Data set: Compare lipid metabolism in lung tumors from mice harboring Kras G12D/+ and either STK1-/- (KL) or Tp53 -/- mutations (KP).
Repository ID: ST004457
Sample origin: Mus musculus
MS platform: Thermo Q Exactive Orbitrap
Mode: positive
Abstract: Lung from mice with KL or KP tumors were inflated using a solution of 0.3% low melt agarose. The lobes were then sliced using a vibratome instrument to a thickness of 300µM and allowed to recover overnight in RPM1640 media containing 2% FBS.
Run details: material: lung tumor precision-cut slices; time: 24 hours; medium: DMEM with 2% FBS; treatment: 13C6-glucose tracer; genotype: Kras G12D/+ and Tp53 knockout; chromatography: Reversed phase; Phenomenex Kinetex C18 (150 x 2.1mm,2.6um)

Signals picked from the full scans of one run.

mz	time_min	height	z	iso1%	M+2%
315.149	1.44	1.4e6	1	6	-
489.114	1.47	8.8e5	-	-	-
345.087	1.49	7.9e5	1	24	-
366.204	1.51	1.7e6	1	15	-
323.135	1.51	9.0e5	-	-	-
515.213	1.52	2.7e6	1	17	5
537.195	1.53	3.2e6	1	19	7
518.223	1.53	2.3e6	1	15	4
364.198	1.54	3.5e6	1	18	-
337.150	1.57	1.5e6	1	21	-
396.009	1.58	1.5e6	1	11	66
453.968	1.58	1.4e6	-	-	-
288.059	1.58	1.3e6	-	-	-
338.050	1.60	5.0e6	1	8	-
455.965	1.60	1.3e6	-	-	-
320.208	1.60	9.7e5	-	-	-
432.693	1.61	1.1e6	-	-	-
314.779	1.61	9.7e5	-	-	-
256.821	1.62	2.3e6	-	-	-
372.738	1.62	1.2e6	-	-	-
341.060	1.63	2.0e6	-	-	-
380.220	1.63	1.7e6	-	-	-
448.667	1.63	9.0e5	-	-	-
490.652	1.63	8.0e5	-	-	-
378.213	1.64	3.4e6	-	-	-
348.203	1.64	3.1e6	1	21	-
254.824	1.64	1.4e6	-	-	-
430.696	1.64	1.2e6	-	-	-
270.797	1.64	8.6e5	-	-	-
388.712	1.64	8.6e5	-	-	-
258.817	1.64	1.1e6	-	-	-
260.027	1.64	1.0e6	-	-	-
340.048	1.65	1.6e6	-	-	-
272.794	1.65	1.0e6	-	-	-
446.670	1.65	9.5e5	-	-	-
374.735	1.65	9.2e5	-	-	-
359.132	1.66	1.0e6	-	-	-
422.239	1.68	1.5e6	1	25	-
302.019	1.69	8.6e6	-	-	-
277.975	1.69	2.1e6	-	-	-
408.960	1.70	4.5e6	-	-	-
261.130	1.70	1.2e6	-	-	-
442.874	1.70	1.2e6	-	-	-
466.919	1.71	2.2e6	-	-	-
326.957	1.71	1.1e6	-	-	-
434.008	1.72	1.5e6	-	-	-
654.969	1.72	1.4e6	-	-	-
444.871	1.73	1.2e6	-	-	-
354.024	1.74	1.2e6	-	-	-
492.960	1.74	1.2e6	-	-	-
460.845	1.74	9.6e5	-	-	-
254.983	1.74	8.9e5	-	-	-
548.028	1.75	1.5e6	-	-	-
384.915	1.75	1.4e6	-	-	-
400.889	1.75	1.0e6	-	-	-
508.934	1.75	1.0e6	-	-	-
630.925	1.75	9.1e5	-	-	-
299.009	1.75	9.0e5	-	-	-
402.887	1.75	8.5e5	-	-	-
736.972	1.75	8.1e5	-	-	-
490.963	1.76	4.1e6	-	-	-
572.966	1.76	2.5e6	1	16	-
410.957	1.76	1.4e6	-	-	-
468.916	1.76	1.3e6	-	-	-
548.922	1.76	1.3e6	-	-	-
386.912	1.76	9.4e5	-	-	-
466.025	1.77	1.6e6	-	-	-
679.014	1.77	1.7e6	1	22	-
284.009	1.77	1.1e6	-	-	-
564.896	1.77	9.3e5	-	-	-
523.984	1.77	8.5e5	-	-	-
550.919	1.77	8.1e5	-	-	-
335.039	1.77	7.9e5	-	-	-
260.928	1.78	8.1e6	1	5	-
538.198	1.78	2.5e6	1	31	-
398.126	1.78	2.2e6	-	-	-
293.949	1.78	1.6e6	-	-	-
630.032	1.78	8.6e5	-	-	-
458.848	1.78	8.5e5	-	-	-
395.116	1.79	5.4e6	-	-	-
597.011	1.79	4.5e6	-	-	-
411.089	1.79	1.8e6	-	-	-
588.940	1.79	1.4e6	-	-	-
670.943	1.79	8.3e5	-	-	-
351.001	1.80	6.5e6	1	10	-
482.893	1.80	1.5e6	-	-	-
426.931	1.80	1.0e6	-	-	-
484.890	1.80	1.0e6	-	-	-
301.035	1.80	9.6e5	-	-	-
317.993	1.81	3.4e6	-	-	-
397.171	1.81	1.6e6	-	-	-
342.931	1.81	8.3e5	-	-	-
553.169	1.82	2.8e6	-	-	-
543.215	1.82	2.5e6	-	-	-
394.132	1.82	2.1e6	-	-	-
377.106	1.82	1.4e6	-	-	-
305.084	1.82	1.1e6	-	-	-
619.198	1.82	1.0e6	1	23	-
694.988	1.82	8.6e5	-	-	-
282.096	1.82	8.3e5	-	-	-
276.902	1.83	3.1e6	-	-	-
424.934	1.83	2.6e6	-	-	-
448.143	1.83	1.8e6	-	-	-
326.056	1.83	1.4e6	-	-	-
262.925	1.84	2.9e6	-	-	-
506.937	1.84	2.4e6	1	13	-
556.179	1.84	2.2e6	1	23	-
516.011	1.84	1.4e6	-	-	-
270.002	1.84	3.2e6	-	-	-
378.069	1.84	2.2e6	-	-	-
278.900	1.84	1.1e6	-	-	-
433.168	1.85	1.5e6	-	-	-
381.079	1.85	9.6e5	-	-	-
622.208	1.85	9.1e5	-	-	-
340.072	1.86	2.0e6	-	-	-
419.153	1.86	1.4e6	1	17	-
444.098	1.86	1.3e6	-	-	-
526.101	1.86	1.1e6	-	-	-
366.975	1.87	4.4e6	-	-	-
302.074	1.87	2.5e6	-	-	-
612.985	1.87	1.7e6	-	-	-
310.040	1.87	1.3e6	-	-	-
287.146	1.87	1.1e6	-	-	-
477.119	1.87	1.0e6	-	-	-
440.908	1.87	8.2e5	-	-	-
303.120	1.88	5.8e6	1	13	-
365.105	1.88	4.4e6	1	8	-
546.956	1.88	1.1e6	-	-	-
448.978	1.89	6.1e6	1	11	-
397.142	1.89	9.8e5	-	-	-
522.911	1.89	8.6e5	-	-	-
300.946	1.90	2.8e6	-	-	-
285.976	1.90	1.2e6	-	-	-
356.046	1.91	8.6e5	-	-	-
464.952	1.93	1.4e6	-	-	-
530.982	1.94	4.1e6	-	-	-
382.949	1.94	1.2e6	-	-	-
286.970	1.97	1.4e6	-	-	-
282.191	1.98	2.3e6	-	-	-
311.089	2.02	7.9e5	-	-	-
292.960	2.08	9.5e5	-	-	-
272.124	2.11	1.3e6	1	12	-
277.080	2.11	1.5e6	-	-	-
293.054	2.11	9.5e5	1	14	-
357.131	2.26	8.7e5	1	16	-
263.043	2.29	8.6e5	-	-	-
307.069	2.39	1.7e6	-	-	-
291.095	2.43	2.3e6	-	-	-
286.140	2.50	3.4e6	1	13	-
277.059	2.64	8.8e5	-	-	-
377.075	2.66	1.6e6	-	-	-
256.129	2.66	1.4e6	1	13	-
261.085	2.68	2.3e6	-	-	-
361.101	2.72	1.4e6	1	19	-
356.145	2.80	2.9e6	1	16	-
312.155	2.95	9.8e5	1	12	-
300.156	3.29	2.3e6	1	15	-
334.186	3.74	8.8e5	-	-	-
294.095	3.79	1.1e6	-	-	-
272.113	3.87	2.0e6	1	14	-
370.161	3.89	3.0e6	1	16	-
436.135	3.94	2.3e6	1	21	-
282.147	3.96	1.8e6	-	-	-
266.173	4.00	5.9e6	1	15	-
336.202	4.30	1.1e6	-	-	-
472.133	4.33	2.3e6	1	21	-
488.107	4.33	2.1e6	1	20	3
509.199	4.33	8.2e5	1	21	6
353.232	4.34	1.1e6	1	23	-
375.214	4.36	2.2e6	1	24	-
317.211	4.36	1.5e6	1	23	-
335.222	4.37	1.5e6	1	24	-
384.177	4.37	9.9e5	-	-	-
354.166	4.38	1.6e6	-	-	-
318.191	4.38	1.3e6	1	15	-
409.171	4.42	2.0e6	1	16	3
303.155	4.44	1.1e6	1	15	-
286.129	4.44	3.3e6	1	14	-
531.282	4.44	8.5e5	1	29	-
308.111	4.44	8.1e5	1	14	-
316.139	4.49	1.1e6	1	15	-
395.155	4.55	1.5e6	1	16	-
458.214	4.56	9.5e5	1	23	-
330.155	4.57	1.5e6	1	15	-
347.181	4.57	9.1e5	1	16	-
486.149	4.58	2.3e6	1	23	3
502.122	4.58	1.6e6	1	22	7
523.215	4.58	7.9e5	1	23	-
545.297	4.61	2.6e6	1	30	4
254.212	4.71	9.8e5	1	14	-
294.204	4.71	9.8e5	1	16	-
368.182	4.72	1.5e6	1	15	-
559.313	4.74	2.7e6	1	32	6
378.212	4.75	2.7e6	1	17	3
409.171	4.76	2.8e6	1	17	3
439.353	4.78	9.5e5	1	24	-
449.240	4.79	8.3e5	1	23	-
330.155	4.80	8.9e5	1	16	-
282.204	4.81	3.1e6	1	14	-
362.217	4.82	2.2e6	1	17	-
545.297	4.84	1.3e6	1	29	-
452.249	4.88	1.2e6	1	18	-
573.329	4.90	9.1e5	1	29	-
453.369	4.92	1.5e6	1	25	5
493.362	4.92	9.3e5	1	27	-
516.209	4.95	2.1e6	1	25	8
343.188	4.96	1.1e6	1	15	-
559.313	4.98	2.9e6	1	30	5
380.218	4.99	1.5e6	1	15	-
449.149	5.00	1.2e6	1	21	-
466.176	5.00	9.8e5	1	18	-
463.255	5.04	1.8e6	1	21	4
387.180	5.05	2.1e6	1	22	-
383.168	5.06	1.5e6	1	16	-
573.329	5.12	2.5e6	1	29	5
325.212	5.18	9.7e5	1	20	-
309.217	5.19	2.2e6	1	18	-
281.172	5.19	8.6e5	1	14	-
327.008	5.20	1.7e6	-	-	-
329.005	5.21	1.7e6	-	-	-
313.237	5.22	1.6e6	1	21	-
477.271	5.27	3.5e6	1	25	3
366.239	5.32	8.3e5	1	15	-
380.218	5.33	1.0e6	1	15	-
734.570	5.40	1.6e6	1	42	-
732.548	5.40	8.7e5	1	36	-
285.243	5.40	8.7e5	1	18	-
491.287	5.42	3.8e6	1	27	4
323.233	5.42	1.6e6	1	20	-
271.227	5.43	8.6e5	1	18	-
433.332	5.46	1.3e6	1	30	-
257.223	5.48	1.9e6	1	16	-
344.280	5.58	2.5e6	1	19	4
734.526	5.58	8.5e5	1	33	12
387.193	5.61	2.9e6	1	20	-
381.251	5.61	2.1e6	1	20	7
402.344	5.61	1.8e6	1	22	-
690.500	5.61	1.1e6	1	35	8
279.232	5.64	1.8e6	1	19	-
646.473	5.64	1.4e6	1	33	-
685.583	5.65	2.0e6	1	40	10
505.302	5.66	1.5e6	1	26	5
311.126	5.67	1.7e6	1	13	5
289.180	5.67	9.8e5	1	19	-
332.279	5.67	3.0e6	1	18	-
297.242	5.67	2.0e6	1	20	-
270.316	5.68	2.6e6	1	19	-
602.447	5.68	1.5e6	1	36	7
594.161	5.68	1.2e6	1	31	6
337.235	5.68	1.0e6	1	20	-
271.274	5.71	2.4e6	1	15	-
558.421	5.71	1.9e6	1	30	5
253.216	5.73	4.4e6	1	21	2
288.253	5.73	3.2e6	1	16	-
293.209	5.74	5.9e6	1	16	2
388.306	5.74	2.0e6	1	19	3
673.320	5.74	1.0e6	1	31	8
309.183	5.74	9.9e5	1	18	6
294.207	5.74	8.6e5	1	16	-
514.395	5.74	2.0e6	1	27	6
303.232	5.78	8.9e5	1	19	-
470.369	5.79	1.8e6	1	24	5
327.078	5.81	1.4e6	1	22	-
413.290	5.81	8.3e5	1	24	-
491.287	5.81	2.6e6	1	24	4
355.153	5.84	1.5e6	1	16	-
328.215	5.85	1.9e6	1	14	6
426.343	5.85	1.7e6	1	25	6
542.309	5.85	1.5e6	1	24	4
323.267	5.86	1.7e6	1	16	-
427.305	5.87	9.2e5	1	25	-
382.316	5.88	1.2e6	1	13	-
291.195	5.89	4.3e6	1	18	2
370.295	5.89	2.0e6	1	19	-
748.542	5.89	1.1e6	1	23	-
331.188	5.89	9.9e5	1	18	-
644.494	5.89	8.4e5	1	36	-
680.425	5.90	9.5e5	1	31	-
600.468	5.91	1.9e6	1	36	7
355.284	5.91	1.4e6	1	27	-
484.384	5.91	8.7e5	-	-	-
285.290	5.92	7.9e6	1	17	-
304.300	5.92	7.2e6	1	24	2
556.442	5.92	3.7e6	1	28	5
377.197	5.92	3.1e6	1	18	4
704.515	5.92	2.4e6	1	33	9
372.241	5.92	2.0e6	1	18	7
297.240	5.92	1.9e6	1	14	-
636.399	5.92	1.3e6	1	26	-
399.179	5.92	1.2e6	1	17	-
355.215	5.93	6.9e6	1	17	4
292.284	5.93	4.5e6	1	17	-
512.416	5.94	5.9e6	1	30	5
592.372	5.94	1.7e6	1	29	-
548.346	5.94	3.2e6	1	22	3
473.345	5.94	1.2e6	1	30	-
504.320	5.95	8.6e6	1	23	4
363.310	5.95	6.4e6	1	20	2
421.223	5.95	6.2e6	1	21	4
465.249	5.95	3.8e6	1	19	4
429.319	5.95	2.6e6	1	21	-
399.241	5.95	1.5e6	1	22	-
443.205	5.95	1.4e6	1	19	5
385.292	5.95	1.3e6	1	20	-
407.337	5.95	1.3e6	1	30	-
341.266	5.95	1.2e6	1	17	-
321.263	5.95	1.1e6	1	18	11
480.271	5.95	1.0e6	1	22	-
341.305	5.95	9.3e5	-	-	-
443.267	5.95	8.9e5	1	20	-
524.298	5.95	8.5e5	1	30	-
660.489	5.96	3.4e6	1	34	7
440.358	5.96	1.0e6	1	19	-
542.309	5.97	2.9e6	1	21	4
509.335	5.98	2.1e6	1	24	4
365.136	5.99	7.9e5	1	22	-
616.463	6.00	3.6e6	1	29	7
343.154	6.00	1.0e6	1	20	-
437.374	6.01	3.9e6	1	28	4
299.258	6.01	1.2e6	1	20	-
459.356	6.01	9.4e5	1	26	-
505.302	6.02	3.0e6	1	27	5
277.237	6.02	1.6e6	1	19	-
274.274	6.03	2.6e6	1	17	-
269.248	6.03	1.6e6	1	16	-
288.253	6.04	1.9e6	1	17	-
414.322	6.04	1.1e6	1	21	-
335.165	6.04	9.1e5	1	18	-
572.437	6.05	3.5e6	1	29	5
641.413	6.05	8.9e5	1	33	11
638.403	6.06	4.1e6	1	29	7
528.411	6.09	3.7e6	1	29	4
396.311	6.11	1.6e6	1	22	-
546.309	6.14	2.7e6	1	24	4
361.274	6.14	1.2e6	1	26	-
564.320	6.14	1.1e6	1	28	-
586.301	6.14	8.1e5	1	27	-
484.385	6.15	3.7e6	1	25	5
596.356	6.15	1.2e6	1	30	-
489.298	6.16	3.8e6	1	21	3
355.224	6.19	1.7e6	1	18	-
417.336	6.20	2.0e6	1	32	4
440.358	6.21	3.4e6	1	20	4
421.232	6.21	1.4e6	1	19	-
533.337	6.21	1.1e6	1	25	-
289.154	6.22	2.0e6	1	11	-
672.408	6.22	8.6e5	1	38	12
655.382	6.22	3.7e6	1	32	7
483.368	6.22	2.3e6	1	28	-
677.363	6.22	1.7e6	1	34	7
337.274	6.22	8.5e5	1	23	-
361.222	6.23	5.3e6	1	19	-
383.204	6.23	1.3e6	1	20	-
335.125	6.23	9.5e5	1	18	-
313.143	6.24	2.3e6	1	21	-
259.154	6.24	1.1e6	1	13	-
603.293	6.25	2.5e6	1	28	8
458.292	6.25	2.2e6	1	22	-
476.303	6.25	2.0e6	1	19	-
621.303	6.25	1.5e6	1	27	8
304.289	6.25	1.1e6	1	16	-
498.285	6.25	1.1e6	1	22	-
440.282	6.25	1.0e6	1	24	-
579.293	6.25	1.0e6	1	30	9
606.303	6.25	8.8e5	1	29	-
627.293	6.25	7.9e5	1	34	-
643.285	6.26	8.2e5	1	30	-
546.283	6.27	1.6e6	1	30	6
718.531	6.27	1.0e6	1	43	9
522.283	6.27	9.3e5	1	25	-
396.332	6.28	2.6e6	1	19	-
440.337	6.28	1.1e6	1	26	-
570.282	6.29	1.1e6	1	36	-
479.345	6.29	1.1e6	-	-	-
279.159	6.29	6.5e6	1	19	1
471.318	6.29	4.4e6	1	34	14
568.324	6.29	9.6e5	1	25	-
477.338	6.29	9.5e5	-	-	-
478.342	6.29	8.5e5	-	-	-
490.290	6.29	8.3e5	1	21	-
476.335	6.29	8.3e5	-	-	-
666.398	6.29	8.0e5	-	-	-
298.347	6.30	6.3e6	1	21	2
273.185	6.30	3.7e6	1	19	-
301.141	6.30	3.4e6	1	18	-
339.289	6.30	1.5e6	1	21	-
481.352	6.30	9.8e5	1	31	-
599.365	6.32	2.6e6	1	22	6
674.505	6.32	1.9e6	1	34	8
618.337	6.32	1.7e6	1	27	-
660.384	6.33	8.0e5	1	40	-
638.402	6.34	5.8e6	1	33	7
722.460	6.34	8.8e5	1	37	11
352.306	6.35	1.2e6	1	19	-
335.279	6.35	1.7e6	1	19	-
613.381	6.36	4.8e6	1	26	6
630.478	6.36	3.0e6	1	33	8
430.375	6.36	1.7e6	-	-	-
632.353	6.37	3.0e6	1	30	-
741.646	6.37	1.2e6	1	41	11
